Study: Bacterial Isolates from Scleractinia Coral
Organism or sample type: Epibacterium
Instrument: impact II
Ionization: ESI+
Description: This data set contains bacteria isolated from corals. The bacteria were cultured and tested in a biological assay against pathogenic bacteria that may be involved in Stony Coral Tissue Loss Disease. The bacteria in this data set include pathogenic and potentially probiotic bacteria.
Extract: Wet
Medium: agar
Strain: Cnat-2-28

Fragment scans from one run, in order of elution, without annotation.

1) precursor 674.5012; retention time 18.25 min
[138.0220, 32%]
[156.0327, 100%]
[265.2531, 3%]
[392.2471, 33%]
[410.2574, 29%]
[674.5024, 17%]

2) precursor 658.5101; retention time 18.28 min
[156.0327, 100%]
[158.0289, 4%]
[376.2522, 36%]
[394.2630, 20%]
[420.2774, 8%]
[658.5078, 14%]

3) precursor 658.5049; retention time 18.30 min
[156.0325, 100%]
[376.2517, 33%]
[394.2623, 20%]
[420.2777, 8%]
[658.5072, 14%]

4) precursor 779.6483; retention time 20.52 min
[70.0649, 5%]
[184.0736, 32%]
[355.2961, 56%]
[406.3320, 16%]
[537.4263, 9%]
[677.5480, 14%]
[779.6501, 100%]

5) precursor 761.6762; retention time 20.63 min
[86.0963, 5%]
[116.0708, 10%]
[184.0736, 100%]
[406.3325, 19%]
[761.6764, 19%]

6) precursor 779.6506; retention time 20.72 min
[70.0652, 4%]
[184.0748, 16%]
[336.2183, 12%]
[355.2964, 17%]
[406.3346, 20%]
[465.4055, 8%]
[677.5470, 42%]
[779.6500, 100%]

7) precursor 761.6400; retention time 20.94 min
[70.0653, 4%]
[86.0967, 3%]
[116.0708, 19%]
[184.0740, 100%]
[406.3330, 34%]
[465.4065, 6%]
[761.6404, 43%]

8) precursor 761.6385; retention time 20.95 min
[70.0649, 4%]
[86.0968, 4%]
[116.0709, 18%]
[184.0737, 100%]
[406.3326, 33%]
[420.3114, 6%]
[465.4063, 5%]
[761.6403, 42%]

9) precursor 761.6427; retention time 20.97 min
[70.0653, 4%]
[86.0969, 4%]
[116.0708, 16%]
[184.0741, 100%]
[406.3329, 28%]
[420.3120, 5%]
[465.4063, 5%]
[761.6413, 39%]

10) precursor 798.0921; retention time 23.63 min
[86.0974, 5%]
[184.0730, 100%]
[195.0018, 23%]

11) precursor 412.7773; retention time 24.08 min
[71.0726, 4%]
[86.0963, 40%]
[95.0850, 4%]
[124.9999, 23%]
[163.0154, 24%]
[181.0264, 6%]
[321.2105, 89%]
[339.2213, 100%]
[357.2318, 22%]
[412.7774, 10%]

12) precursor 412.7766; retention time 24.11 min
[71.0724, 5%]
[86.0963, 31%]
[124.9996, 20%]
[163.0153, 20%]
[321.2099, 87%]
[339.2204, 100%]
[357.2317, 27%]
[412.7764, 18%]
